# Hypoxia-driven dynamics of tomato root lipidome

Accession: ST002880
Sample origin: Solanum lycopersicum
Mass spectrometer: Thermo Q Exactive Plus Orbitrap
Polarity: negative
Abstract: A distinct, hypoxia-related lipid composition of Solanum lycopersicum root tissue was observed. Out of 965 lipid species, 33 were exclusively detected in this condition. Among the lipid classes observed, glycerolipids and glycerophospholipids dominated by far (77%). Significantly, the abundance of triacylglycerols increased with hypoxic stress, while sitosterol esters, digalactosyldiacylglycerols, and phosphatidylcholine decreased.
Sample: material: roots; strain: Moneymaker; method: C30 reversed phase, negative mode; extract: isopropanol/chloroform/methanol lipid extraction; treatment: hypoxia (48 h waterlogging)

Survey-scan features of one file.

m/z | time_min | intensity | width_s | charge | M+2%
319.8169 | 1.23 | 2.8e5 | 5 | - | -
321.8139 | 1.23 | 2.8e5 | 6 | - | -
291.1368 | 1.23 | 1.5e5 | 5 | - | -
277.8745 | 1.23 | 1.4e5 | 11 | 1 | -
293.1397 | 1.23 | 8.2e4 | 17 | - | -
132.8665 | 1.23 | 7.7e4 | 8 | - | -
294.8693 | 1.23 | 7.0e4 | 8 | - | -
454.1299 | 1.23 | 7.0e4 | 21 | - | -
288.0307 | 1.23 | 6.7e4 | 10 | - | -
430.1634 | 1.26 | 5.3e5 | 6 | 1 | 22
179.8913 | 1.26 | 1.9e5 | 13 | - | -
163.8392 | 1.26 | 1.3e5 | 6 | - | -
170.8322 | 1.26 | 1.2e5 | 8 | - | -
163.8962 | 1.26 | 1.1e5 | 14 | - | -
295.8664 | 1.26 | 1.1e5 | 8 | - | -
530.0884 | 1.26 | 1.0e5 | 6 | - | -
181.8883 | 1.26 | 8.3e4 | 8 | - | -
168.8351 | 1.26 | 8.1e4 | 6 | - | -
172.8292 | 1.26 | 7.4e4 | 6 | - | -
334.1654 | 1.28 | 2.0e5 | 24 | 1 | -
237.1492 | 1.28 | 2.0e5 | 19 | - | -
293.2122 | 1.28 | 1.0e5 | 26 | - | -
509.1638 | 1.28 | 9.4e4 | 10 | - | -
539.1093 | 1.28 | 8.7e4 | 6 | - | -
144.9158 | 1.28 | 7.8e4 | 8 | - | -
555.1526 | 1.28 | 6.2e4 | 13 | - | -
350.0461 | 1.31 | 2.7e5 | 16 | 1 | -
441.1767 | 1.31 | 7.2e4 | 17 | - | -
303.0475 | 1.31 | 6.9e4 | 14 | - | -
115.9595 | 1.31 | 5.9e4 | 25 | - | -
311.1686 | 1.34 | 4.4e5 | 34 | 1 | -
421.2262 | 1.39 | 1.1e5 | 13 | - | -
359.2075 | 1.39 | 9.6e4 | 36 | - | -
315.7710 | 1.39 | 7.0e4 | 23 | - | -
257.0485 | 1.41 | 4.3e5 | 17 | 1 | -
115.9146 | 1.41 | 1.0e5 | 8 | - | -
302.0462 | 1.44 | 4.7e5 | 16 | - | -
417.8755 | 1.44 | 4.6e5 | 23 | - | -
305.0484 | 1.44 | 1.5e5 | 16 | - | -
215.8453 | 1.44 | 1.2e5 | 81 | - | -
115.9156 | 1.44 | 1.1e5 | 8 | - | -
315.2538 | 1.44 | 1.1e5 | 26 | - | -
415.8809 | 1.44 | 9.6e4 | 21 | - | -
305.8963 | 1.44 | 6.5e4 | 16 | - | -
416.0233 | 1.44 | 6.2e4 | 16 | - | -
540.1170 | 1.47 | 1.6e5 | 23 | 1 | -
101.9226 | 1.47 | 1.4e5 | 102 | - | -
299.7761 | 1.47 | 9.1e4 | 23 | 1 | -
191.9186 | 1.47 | 8.2e4 | 17 | - | -
258.0568 | 1.47 | 8.0e4 | 14 | - | -
217.8532 | 1.49 | 8.0e4 | 54 | - | -
271.0642 | 1.55 | 2.0e5 | 18 | - | -
160.9343 | 1.55 | 2.0e5 | 39 | - | -
351.0904 | 1.55 | 1.1e5 | 20 | - | -
274.8956 | 1.55 | 1.1e5 | 27 | - | -
419.8751 | 1.55 | 6.4e4 | 21 | - | -
216.8531 | 1.57 | 3.8e5 | 60 | - | -
119.9229 | 1.57 | 7.3e4 | 47 | - | -
116.9313 | 1.57 | 7.0e4 | 35 | - | -
397.2261 | 1.57 | 6.3e4 | 12 | - | -
562.3146 | 1.62 | 2.2e5 | 28 | 1 | -
316.0617 | 1.62 | 1.9e5 | 18 | - | -
418.8759 | 1.62 | 1.9e5 | 24 | - | -
115.9149 | 1.62 | 1.6e5 | 13 | - | -
295.2276 | 1.62 | 1.5e5 | 15 | - | -
144.9162 | 1.62 | 1.3e5 | 25 | - | -
116.9232 | 1.62 | 9.0e4 | 22 | - | -
335.9120 | 1.62 | 7.8e4 | 20 | - | -
475.2656 | 1.62 | 5.8e4 | 16 | - | -
259.9004 | 1.64 | 5.3e5 | 116 | 1 | -
160.9172 | 1.64 | 3.1e5 | 30 | - | -
198.8635 | 1.64 | 1.2e5 | 77 | - | -
158.9674 | 1.64 | 1.0e5 | 21 | - | -
144.9802 | 1.64 | 8.0e4 | 20 | - | -
115.9247 | 1.64 | 7.3e4 | 39 | - | -
256.9060 | 1.67 | 2.6e5 | 86 | - | -
148.9378 | 1.67 | 7.7e4 | 40 | - | -
144.9299 | 1.67 | 6.2e4 | 25 | - | -
233.1542 | 1.69 | 5.0e5 | 21 | 1 | -
474.2623 | 1.69 | 2.1e5 | 22 | - | -
115.9235 | 1.69 | 1.6e5 | 74 | - | -
193.9305 | 1.69 | 5.8e4 | 12 | - | -
115.9599 | 1.70 | 1.0e5 | 21 | - | -
144.9779 | 1.70 | 8.4e4 | 5 | - | -
146.9376 | 1.70 | 7.7e4 | 98 | - | -
393.2494 | 1.70 | 7.2e4 | 12 | - | -
134.9205 | 1.72 | 2.1e5 | 15 | - | -
112.9799 | 1.72 | 6.1e4 | 5 | - | -
121.0280 | 1.73 | 1.9e5 | 44 | - | -
291.1601 | 1.75 | 1.7e5 | 25 | 1 | -
260.8988 | 1.75 | 1.5e5 | 86 | - | -
128.9271 | 1.75 | 8.9e4 | 68 | - | -
112.9449 | 1.75 | 5.8e4 | 33 | - | -
131.9143 | 1.76 | 4.8e5 | 48 | - | -
130.9276 | 1.76 | 4.3e5 | 59 | - | -
102.9304 | 1.76 | 1.6e5 | 60 | - | -
158.9679 | 1.76 | 1.1e5 | 21 | - | -
380.0930 | 1.76 | 1.1e5 | 19 | 1 | -
158.9090 | 1.76 | 7.4e4 | 22 | - | -
112.9800 | 1.76 | 7.2e4 | 19 | - | -
151.9877 | 1.76 | 7.1e4 | 44 | - | -
159.0409 | 1.76 | 6.3e4 | 34 | - | -
221.1541 | 1.77 | 2.5e5 | 20 | 1 | -
131.9143 | 1.80 | 4.1e5 | 11 | - | -
158.9811 | 1.80 | 1.1e5 | 31 | - | -
134.9263 | 1.80 | 9.1e4 | 57 | - | -
115.9150 | 1.86 | 1.5e5 | 22 | - | -
148.9176 | 1.86 | 1.3e5 | 330 | - | -
134.9205 | 1.87 | 2.1e5 | 25 | - | -
115.9158 | 1.87 | 1.7e5 | 7 | - | -
116.9236 | 1.87 | 1.2e5 | 17 | - | -
353.2002 | 1.87 | 1.1e5 | 18 | - | -
115.8792 | 1.87 | 9.6e4 | 8 | - | -
101.9399 | 1.89 | 2.9e5 | 58 | - | -
146.9264 | 1.89 | 2.7e5 | 113 | - | -
144.9281 | 1.89 | 1.4e5 | 155 | - | -
421.2263 | 1.89 | 1.2e5 | 15 | 1 | -
187.9257 | 1.89 | 1.1e5 | 162 | - | -
144.8661 | 1.89 | 9.5e4 | 7 | - | -
131.0337 | 1.89 | 9.4e4 | 62 | - | -
249.1492 | 1.91 | 8.2e4 | 25 | - | -
383.1863 | 1.94 | 2.8e5 | 30 | 1 | -
301.9038 | 1.94 | 1.4e5 | 114 | - | -
113.0233 | 1.94 | 7.8e4 | 16 | - | -
277.8745 | 1.94 | 5.8e4 | 32 | - | -
190.9202 | 1.96 | 3.0e5 | 124 | - | -
190.9273 | 1.96 | 1.9e5 | 36 | - | -
235.9256 | 1.96 | 1.3e5 | 275 | - | -
299.7761 | 1.96 | 8.6e4 | 49 | - | -
213.9179 | 1.97 | 1.1e5 | 20 | - | -
415.8811 | 1.99 | 1.0e5 | 47 | 1 | -
201.8582 | 2.00 | 2.3e5 | 121 | - | -
200.8508 | 2.00 | 2.2e5 | 114 | - | -
197.8557 | 2.00 | 1.1e5 | 84 | - | -
401.8804 | 2.00 | 7.9e4 | 13 | 1 | -
295.1843 | 2.00 | 6.5e4 | 14 | - | -
202.8565 | 2.00 | 6.3e4 | 11 | - | -
526.3146 | 2.02 | 1.1e5 | 20 | - | -
146.9301 | 2.02 | 1.1e5 | 143 | - | -
326.1875 | 2.02 | 8.9e4 | 17 | - | -
116.9314 | 2.02 | 5.7e4 | 22 | - | -
115.9606 | 2.06 | 8.8e4 | 14 | - | -
305.2155 | 2.07 | 4.3e5 | 24 | 1 | -
117.9176 | 2.07 | 4.3e5 | 7 | - | -
325.1841 | 2.07 | 4.1e5 | 35 | - | -
293.2120 | 2.07 | 1.3e5 | 24 | - | -
201.8486 | 2.09 | 5.8e4 | 85 | - | -
144.8665 | 2.10 | 5.9e4 | 18 | - | -
438.2624 | 2.12 | 1.1e5 | 23 | - | -
131.9143 | 2.15 | 3.3e5 | 9 | - | -
244.8484 | 2.15 | 1.7e5 | 47 | - | -
213.9100 | 2.17 | 1.8e5 | 174 | 1 | -
571.2884 | 2.19 | 6.5e4 | 17 | - | -
214.9086 | 2.19 | 5.7e4 | 102 | - | -
250.1446 | 2.20 | 1.6e5 | 22 | 1 | -
118.9245 | 2.21 | 3.9e5 | 5 | - | -
100.9244 | 2.21 | 3.3e5 | 5 | - | -
117.9176 | 2.22 | 3.7e5 | 4 | - | -
148.9378 | 2.24 | 7.5e4 | 24 | - | -
289.8463 | 2.25 | 7.8e4 | 37 | - | -
101.9399 | 2.26 | 2.3e5 | 11 | - | -
117.9176 | 2.27 | 4.5e5 | 5 | - | -
335.9120 | 2.27 | 1.5e5 | 39 | 1 | -
213.9179 | 2.27 | 1.2e5 | 78 | - | -
295.8665 | 2.27 | 5.8e4 | 34 | - | -
193.9304 | 2.28 | 6.5e4 | 38 | - | -
147.9199 | 2.30 | 1.5e5 | 291 | - | -
144.9169 | 2.30 | 1.0e5 | 14 | - | -
116.9236 | 2.30 | 7.5e4 | 7 | - | -
363.9433 | 2.30 | 5.6e4 | 33 | - | -
100.9244 | 2.31 | 3.8e5 | 5 | - | -
134.9204 | 2.33 | 1.5e5 | 6 | - | -
131.9143 | 2.34 | 3.2e5 | 11 | - | -
371.8855 | 2.34 | 1.2e5 | 43 | - | -
115.9596 | 2.34 | 8.7e4 | 15 | - | -
144.9789 | 2.34 | 8.3e4 | 19 | - | -
115.8795 | 2.36 | 6.6e4 | 16 | - | -
100.9244 | 2.40 | 3.3e5 | 4 | - | -
228.8532 | 2.40 | 7.3e4 | 66 | - | -
264.1604 | 2.40 | 7.1e4 | 24 | 1 | -
113.0235 | 2.40 | 6.9e4 | 4 | - | -
115.9153 | 2.41 | 1.1e5 | 24 | - | -
100.9244 | 2.46 | 3.4e5 | 6 | - | -
319.2310 | 2.46 | 1.7e5 | 19 | 1 | -
115.8780 | 2.47 | 7.3e4 | 10 | - | -
144.9165 | 2.50 | 1.2e5 | 14 | - | -
339.1997 | 2.53 | 2.2e5 | 39 | - | -
116.9233 | 2.53 | 6.1e4 | 11 | - | -
337.2054 | 2.54 | 7.1e4 | 11 | - | -
193.9304 | 2.54 | 6.6e4 | 14 | - | -
100.9244 | 2.55 | 3.8e5 | 2 | - | -
115.9151 | 2.56 | 1.2e5 | 21 | - | -
148.9378 | 2.56 | 6.9e4 | 33 | - | -
131.9143 | 2.57 | 3.1e5 | 7 | - | -
134.9205 | 2.57 | 1.5e5 | 33 | - | -
115.9607 | 2.57 | 7.0e4 | 8 | - | -
101.9399 | 2.58 | 2.3e5 | 16 | - | -
344.0930 | 2.58 | 1.8e5 | 18 | 1 | -
115.8792 | 2.58 | 8.0e4 | 10 | - | -
144.8658 | 2.58 | 7.2e4 | 6 | - | -
100.9244 | 2.60 | 3.6e5 | 6 | - | -
299.0954 | 2.60 | 8.7e4 | 19 | - | -
144.9788 | 2.62 | 7.5e4 | 30 | - | -
144.9167 | 2.63 | 1.2e5 | 17 | - | -
112.9800 | 2.67 | 6.1e4 | 13 | - | -
100.9244 | 2.70 | 3.6e5 | 5 | - | -
241.9132 | 2.70 | 7.6e4 | 42 | - | -
115.9151 | 2.72 | 1.1e5 | 22 | - | -
144.9164 | 2.72 | 1.1e5 | 14 | - | -
144.9172 | 2.73 | 1.0e5 | 3 | - | -
112.9805 | 2.73 | 5.8e4 | 18 | - | -
101.9399 | 2.74 | 2.0e5 | 7 | - | -
117.9349 | 2.75 | 5.1e5 | 3 | - | -
566.3459 | 2.76 | 1.3e5 | 28 | - | -
173.9251 | 2.79 | 4.3e5 | 106 | 1 | -
131.9143 | 2.79 | 3.6e5 | 5 | - | -
117.9176 | 2.80 | 4.7e5 | 6 | - | -
101.9399 | 2.80 | 2.5e5 | 10 | - | -
116.9236 | 2.80 | 7.1e4 | 6 | - | -
112.9800 | 2.80 | 5.9e4 | 22 | - | -
478.2936 | 2.81 | 5.8e4 | 13 | - | -
131.9143 | 2.83 | 3.5e5 | 7 | - | -
193.9304 | 2.85 | 6.0e4 | 7 | - | -
117.9349 | 2.89 | 5.3e5 | 6 | - | -
100.9244 | 2.89 | 3.5e5 | 4 | - | -
117.9176 | 2.90 | 4.0e5 | 5 | - | -
144.9167 | 2.90 | 9.4e4 | 6 | - | -
144.9806 | 2.90 | 6.1e4 | 4 | - | -
130.9276 | 2.93 | 2.4e5 | 8 | - | -
115.8781 | 2.93 | 7.7e4 | 9 | - | -
101.9226 | 2.95 | 1.2e5 | 105 | - | -
117.9176 | 2.97 | 5.1e5 | 3 | - | -
100.9244 | 2.97 | 4.0e5 | 6 | - | -
131.9143 | 2.97 | 3.1e5 | 5 | - | -
101.9399 | 2.97 | 2.4e5 | 98 | - | -
134.9205 | 2.97 | 1.5e5 | 15 | - | -
572.3837 | 2.97 | 1.2e5 | 28 | - | -
144.9165 | 2.97 | 1.1e5 | 11 | - | -
115.9155 | 2.97 | 1.1e5 | 13 | - | -
115.9157 | 2.97 | 9.1e4 | 6 | - | -
287.9034 | 2.97 | 8.5e4 | 54 | - | -
148.9378 | 2.97 | 7.1e4 | 14 | - | -
112.9802 | 2.97 | 5.7e4 | 12 | - | -
117.9176 | 3.03 | 4.1e5 | 14 | - | -
130.9276 | 3.04 | 2.4e5 | 8 | - | -
144.9793 | 3.04 | 7.2e4 | 5 | - | -
473.2821 | 3.06 | 6.3e4 | 10 | 1 | -
100.9244 | 3.07 | 3.4e5 | 17 | - | -
163.9207 | 3.07 | 6.1e4 | 41 | - | -
115.9149 | 3.08 | 9.6e4 | 5 | - | -
484.3313 | 3.09 | 1.9e5 | 23 | - | -
295.2277 | 3.11 | 1.6e5 | 15 | 1 | -
193.9305 | 3.12 | 6.4e4 | 13 | 1 | -
321.2103 | 3.13 | 5.3e5 | 11 | 1 | 4
115.9152 | 3.14 | 9.7e4 | 15 | - | -
117.9349 | 3.17 | 4.6e5 | 10 | - | -
101.9322 | 3.17 | 3.5e5 | 2 | - | -
131.9143 | 3.17 | 3.2e5 | 8 | - | -
130.9276 | 3.17 | 2.4e5 | 7 | - | -
134.9205 | 3.17 | 1.3e5 | 22 | - | -
555.3493 | 3.17 | 1.1e5 | 21 | - | -
144.9163 | 3.17 | 1.0e5 | 14 | - | -
144.9166 | 3.17 | 9.8e4 | 17 | - | -
148.9377 | 3.17 | 5.7e4 | 4 | - | -
115.8795 | 3.17 | 5.6e4 | 9 | - | -
144.8665 | 3.20 | 5.6e4 | 11 | - | -
265.1808 | 3.23 | 5.1e5 | 17 | 1 | -
554.3459 | 3.23 | 3.8e5 | 22 | - | -
295.8664 | 3.28 | 5.9e4 | 19 | - | -
131.9143 | 3.29 | 2.9e5 | 3 | - | -
117.9176 | 3.29 | 3.4e5 | 7 | - | -
115.9157 | 3.29 | 7.5e4 | 6 | - | -
257.9083 | 3.30 | 3.9e5 | 98 | - | -
163.8962 | 3.30 | 7.5e4 | 98 | - | -
131.0337 | 3.33 | 1.5e5 | 25 | - | -
179.8913 | 3.34 | 1.3e5 | 28 | - | -
117.9349 | 3.36 | 4.8e5 | 3 | - | -
131.9143 | 3.38 | 3.4e5 | 6 | - | -
144.9168 | 3.38 | 1.0e5 | 14 | - | -
466.2935 | 3.40 | 2.9e5 | 26 | 1 | -
115.9154 | 3.40 | 9.4e4 | 20 | - | -
148.9378 | 3.40 | 7.4e4 | 71 | - | -
117.9176 | 3.41 | 4.1e5 | 4 | - | -
130.9276 | 3.42 | 2.3e5 | 10 | - | -
279.0720 | 3.43 | 3.1e5 | 5 | 1 | -
100.9244 | 3.44 | 3.6e5 | 13 | - | -
121.0280 | 3.44 | 1.8e5 | 90 | - | -
157.0495 | 3.44 | 6.3e4 | 16 | - | -
557.3584 | 3.44 | 5.8e4 | 12 | 1 | -
112.9804 | 3.48 | 5.8e4 | 11 | - | -
115.9151 | 3.51 | 1.0e5 | 10 | - | -
144.9167 | 3.51 | 9.9e4 | 12 | - | -
117.9349 | 3.52 | 5.2e5 | 8 | - | -
112.9803 | 3.52 | 6.5e4 | 7 | - | -
131.9143 | 3.53 | 3.3e5 | 9 | - | -
130.9276 | 3.53 | 2.6e5 | 7 | - | -
134.9205 | 3.53 | 1.6e5 | 28 | - | -
115.9154 | 3.53 | 1.1e5 | 8 | - | -
144.9168 | 3.53 | 1.1e5 | 7 | - | -
158.9896 | 3.55 | 5.8e4 | 27 | - | -
112.9801 | 3.57 | 6.4e4 | 12 | - | -
144.9166 | 3.58 | 9.8e4 | 6 | - | -
115.9151 | 3.58 | 9.6e4 | 10 | - | -
113.0230 | 3.60 | 7.9e4 | 5 | - | -
117.9176 | 3.61 | 3.7e5 | 4 | - | -
156.9799 | 3.68 | 3.3e5 | 3 | - | -
193.9304 | 3.68 | 7.5e4 | 10 | - | -
144.9794 | 3.68 | 7.1e4 | 15 | - | -
101.9322 | 3.72 | 3.8e5 | 48 | - | -
115.9602 | 3.72 | 7.5e4 | 8 | - | -
117.9176 | 3.74 | 4.0e5 | 10 | - | -
115.9152 | 3.74 | 1.0e5 | 9 | - | -
144.9162 | 3.74 | 1.0e5 | 15 | - | -
131.9143 | 3.75 | 2.9e5 | 4 | - | -
226.9779 | 3.78 | 3.6e5 | 22 | 1 | -
100.9244 | 3.78 | 3.4e5 | 5 | - | -
130.9276 | 3.78 | 2.5e5 | 26 | - | -
112.9801 | 3.78 | 7.5e4 | 8 | - | -
115.8789 | 3.78 | 7.1e4 | 19 | - | -
112.9449 | 3.78 | 6.1e4 | 27 | - | -
377.1423 | 3.80 | 3.9e5 | 12 | 1 | -
536.1172 | 3.80 | 1.4e5 | 21 | - | -
116.9236 | 3.80 | 6.0e4 | 17 | - | -
113.0232 | 3.80 | 8.2e4 | 8 | - | -
490.1274 | 3.81 | 5.8e4 | 23 | - | -
423.1426 | 3.82 | 2.4e5 | 21 | 1 | -
115.9153 | 3.82 | 1.1e5 | 11 | - | -
144.9166 | 3.82 | 1.0e5 | 13 | - | -
112.9802 | 3.82 | 9.7e4 | 8 | - | -
128.0339 | 3.82 | 7.5e4 | 10 | - | -
112.9803 | 3.82 | 7.5e4 | 14 | - | -
277.2171 | 3.82 | 6.9e4 | 11 | - | -
537.1190 | 3.82 | 6.5e4 | 15 | - | -
158.9675 | 3.82 | 6.3e4 | 10 | - | -
272.2311 | 3.84 | 8.5e4 | 14 | - | -
115.9609 | 3.85 | 6.0e4 | 14 | - | -
117.9176 | 3.86 | 3.8e5 | 5 | - | -
271.2278 | 3.87 | 4.6e5 | 24 | - | -
117.9176 | 3.90 | 3.7e5 | 3 | - | -
115.9152 | 3.90 | 9.5e4 | 15 | - | -
100.9244 | 3.91 | 3.3e5 | 9 | - | -
128.9272 | 3.91 | 9.1e4 | 9 | - | -
194.0350 | 3.93 | 5.9e4 | 87 | - | -
121.0280 | 3.94 | 2.1e5 | 135 | 1 | -
129.0544 | 3.94 | 1.4e5 | 8 | - | -
144.8657 | 3.94 | 6.5e4 | 19 | - | -
117.9176 | 3.97 | 3.9e5 | 7 | - | -
131.9143 | 3.97 | 3.1e5 | 10 | - | -
293.8696 | 3.97 | 1.5e5 | 42 | - | -
144.9168 | 3.97 | 9.6e4 | 13 | - | -
145.0494 | 3.99 | 2.6e5 | 346 | - | -
131.0337 | 3.99 | 2.1e5 | 8 | 1 | -
219.0140 | 3.99 | 1.7e5 | 11 | 1 | -
128.0339 | 3.99 | 9.4e4 | 15 | - | -
103.0386 | 3.99 | 9.0e4 | 44 | - | -
251.0406 | 3.99 | 8.7e4 | 7 | - | -
163.0237 | 3.99 | 7.5e4 | 6 | - | -
221.0813 | 3.99 | 6.6e4 | 8 | - | -
163.8962 | 4.01 | 5.9e4 | 43 | - | -
295.8666 | 4.01 | 5.9e4 | 24 | - | -
115.9154 | 4.02 | 7.4e4 | 5 | - | -
112.9804 | 4.03 | 6.4e4 | 16 | - | -
131.9143 | 4.03 | 3.4e5 | 3 | - | -
144.9162 | 4.05 | 9.1e4 | 11 | - | -
737.3963 | 4.05 | 8.7e4 | 14 | - | -
115.9595 | 4.06 | 7.0e4 | 13 | - | -
144.9784 | 4.06 | 6.5e4 | 28 | - | -
131.9143 | 4.08 | 2.9e5 | 2 | - | -
112.9804 | 4.08 | 6.4e4 | 11 | - | -
117.9176 | 4.10 | 3.7e5 | 5 | - | -
144.8646 | 4.10 | 6.7e4 | 14 | - | -
193.9306 | 4.10 | 5.6e4 | 2 | - | -
100.9244 | 4.11 | 3.3e5 | 10 | - | -
130.9276 | 4.11 | 2.4e5 | 22 | - | -
372.1243 | 4.11 | 1.6e5 | 12 | - | -
115.9150 | 4.11 | 9.3e4 | 6 | - | -
117.9176 | 4.14 | 3.6e5 | 4 | - | -
100.9244 | 4.14 | 3.4e5 | 4 | - | -
327.1267 | 4.14 | 8.9e4 | 9 | - | -
115.9152 | 4.20 | 9.2e4 | 11 | - | -
131.9143 | 4.21 | 2.8e5 | 2 | - | -
371.8856 | 4.23 | 8.7e4 | 41 | - | -
193.9304 | 4.23 | 5.5e4 | 7 | - | -
100.9244 | 4.24 | 3.5e5 | 3 | - | -
115.9599 | 4.24 | 6.6e4 | 9 | - | -
112.9803 | 4.24 | 5.8e4 | 9 | - | -
115.9151 | 4.26 | 9.8e4 | 11 | - | -
206.9720 | 4.26 | 5.6e4 | 65 | - | -
151.9877 | 4.28 | 5.6e4 | 103 | - | -
117.9349 | 4.30 | 5.3e5 | 14 | - | -
213.9180 | 4.31 | 1.0e5 | 20 | - | -
116.9236 | 4.31 | 5.8e4 | 16 | - | -
568.3618 | 4.34 | 9.8e4 | 9 | 1 | -
117.9176 | 4.35 | 3.8e5 | 11 | - | -
144.9169 | 4.35 | 1.1e5 | 14 | - | -
115.9153 | 4.36 | 8.8e4 | 14 | - | -
130.9276 | 4.39 | 2.1e5 | 8 | - | -
117.9176 | 4.40 | 3.5e5 | 4 | - | -
113.9250 | 4.42 | 4.5e5 | 3 | - | -
146.9221 | 4.43 | 1.4e5 | 3 | - | -
